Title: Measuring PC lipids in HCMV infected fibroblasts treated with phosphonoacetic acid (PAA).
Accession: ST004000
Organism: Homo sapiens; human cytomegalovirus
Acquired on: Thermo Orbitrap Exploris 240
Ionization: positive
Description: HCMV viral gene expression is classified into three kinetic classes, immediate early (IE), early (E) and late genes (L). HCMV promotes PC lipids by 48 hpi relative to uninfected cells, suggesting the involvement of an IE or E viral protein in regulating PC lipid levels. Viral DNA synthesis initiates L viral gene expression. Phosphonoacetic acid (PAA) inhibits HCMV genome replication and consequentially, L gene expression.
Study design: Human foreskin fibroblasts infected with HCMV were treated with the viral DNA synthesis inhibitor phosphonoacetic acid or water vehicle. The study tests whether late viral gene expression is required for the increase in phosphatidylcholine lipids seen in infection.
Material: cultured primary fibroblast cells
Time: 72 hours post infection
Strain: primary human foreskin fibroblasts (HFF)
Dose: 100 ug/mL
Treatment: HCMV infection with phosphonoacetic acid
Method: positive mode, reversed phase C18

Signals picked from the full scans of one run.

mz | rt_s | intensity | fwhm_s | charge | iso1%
362.9261 | 1664 | 1.7e5 | 27 | - | -
560.8712 | 1664 | 1.7e5 | 31 | - | -
201.2043 | 1664 | 1.2e5 | 6 | - | -
239.2248 | 1664 | 6.6e4 | 18 | - | -
294.9388 | 1664 | 1.6e5 | 36 | - | -
388.3551 | 1664 | 7.9e4 | 7 | - | -
419.3157 | 1665 | 2.7e5 | 13 | 1 | 38
424.8967 | 1665 | 2.1e5 | 37 | - | -
628.8586 | 1665 | 1.1e5 | 26 | - | -
507.4234 | 1665 | 9.7e4 | 9 | - | -
520.4360 | 1666 | 2.0e5 | 14 | - | -
702.8635 | 1666 | 1.1e5 | 8 | - | -
424.3291 | 1666 | 1.0e5 | 14 | - | -
213.2042 | 1666 | 6.6e4 | 7 | - | -
786.6004 | 1667 | 7.1e4 | 14 | - | -
441.2977 | 1668 | 9.9e4 | 12 | - | -
230.2114 | 1668 | 9.6e4 | 24 | - | -
1046.7295 | 1668 | 9.0e4 | 5 | - | -
761.5885 | 1668 | 7.5e4 | 13 | - | -
205.0858 | 1668 | 7.4e4 | 8 | - | -
283.2631 | 1668 | 6.5e4 | 17 | - | -
962.6345 | 1669 | 4.1e5 | 6 | 1 | 61
423.3256 | 1669 | 2.1e5 | 14 | - | -
288.9219 | 1669 | 1.3e5 | 36 | - | -
732.5529 | 1669 | 1.0e5 | 11 | 1 | 49
983.5644 | 1669 | 9.3e4 | 6 | - | -
1005.6855 | 1669 | 7.4e4 | 6 | - | -
550.8426 | 1669 | 6.5e4 | 9 | - | -
463.4259 | 1671 | 1.3e5 | 17 | - | -
513.8425 | 1710 | 1.3e5 | 4 | 1 | 13
485.8114 | 1710 | 7.3e4 | 4 | - | -
467.8371 | 1710 | 6.2e4 | 4 | - | -
470.8117 | 1725 | 2.2e5 | 6 | - | -
509.8481 | 1730 | 8.3e5 | 3 | - | -
511.8471 | 1730 | 6.7e5 | 4 | 1 | 10
363.7897 | 1730 | 6.0e5 | 5 | - | -
425.8266 | 1730 | 5.3e5 | 5 | - | -
463.8424 | 1730 | 5.0e5 | 5 | - | -
570.7124 | 1730 | 4.8e5 | 3 | 1 | 13
503.8217 | 1730 | 4.7e5 | 5 | 1 | 8
465.8415 | 1730 | 4.1e5 | 5 | - | -
499.8272 | 1730 | 3.9e5 | 3 | - | -
426.7980 | 1730 | 3.1e5 | 5 | - | -
422.8394 | 1730 | 3.1e5 | 5 | - | -
495.7958 | 1730 | 3.1e5 | 5 | - | -
489.8060 | 1730 | 3.0e5 | 5 | - | -
437.8102 | 1730 | 3.0e5 | 5 | - | -
527.8588 | 1730 | 2.8e5 | 5 | - | -
451.8622 | 1730 | 2.6e5 | 5 | - | -
466.8175 | 1730 | 2.5e5 | 3 | - | -
479.8937 | 1730 | 2.3e5 | 5 | - | -
394.8081 | 1730 | 2.3e5 | 5 | - | -
584.7643 | 1730 | 2.2e5 | 5 | 1 | 35
468.8163 | 1730 | 2.0e5 | 5 | - | -
495.8329 | 1730 | 2.0e5 | 5 | - | -
517.7777 | 1730 | 1.8e5 | 5 | - | -
496.7118 | 1730 | 1.8e5 | 5 | - | -
406.7922 | 1730 | 1.8e5 | 5 | - | -
719.7032 | 1730 | 1.7e5 | 5 | - | -
602.7750 | 1730 | 1.5e5 | 5 | - | -
517.8371 | 1730 | 1.4e5 | 5 | - | -
318.7921 | 1730 | 1.3e5 | 5 | - | -
568.7170 | 1730 | 1.3e5 | 3 | - | -
381.8005 | 1730 | 1.2e5 | 5 | - | -
527.8942 | 1730 | 1.0e5 | 5 | - | -
499.8629 | 1730 | 9.7e4 | 5 | - | -
488.8220 | 1730 | 9.4e4 | 8 | - | -
521.8452 | 1730 | 9.2e4 | 8 | - | -
392.8136 | 1730 | 8.0e4 | 7 | - | -
542.7537 | 1730 | 7.8e4 | 5 | - | -
501.8266 | 1730 | 7.3e4 | 8 | - | -
470.8116 | 1731 | 6.7e5 | 4 | 1 | 14
531.8531 | 1731 | 4.2e5 | 4 | - | -
521.7722 | 1731 | 2.9e5 | 6 | 1 | 14
507.7930 | 1731 | 2.7e5 | 4 | - | -
545.8686 | 1731 | 2.3e5 | 4 | - | -
451.7895 | 1731 | 2.1e5 | 6 | - | -
573.8999 | 1731 | 2.0e5 | 4 | 1 | 22
350.9824 | 1731 | 1.7e5 | 5 | - | -
379.0139 | 1731 | 1.5e5 | 5 | - | -
457.8168 | 1731 | 1.3e5 | 5 | - | -
393.0658 | 1731 | 1.1e5 | 4 | - | -
535.8243 | 1731 | 9.5e4 | 6 | - | -
530.8685 | 1731 | 9.4e4 | 8 | - | -
529.8577 | 1731 | 8.4e4 | 6 | - | -
581.8296 | 1731 | 7.8e4 | 6 | - | -
322.9511 | 1731 | 7.0e4 | 5 | - | -
330.8447 | 1731 | 6.9e4 | 5 | - | -
462.8230 | 1731 | 6.2e4 | 5 | - | -
503.8580 | 1731 | 6.2e4 | 6 | - | -
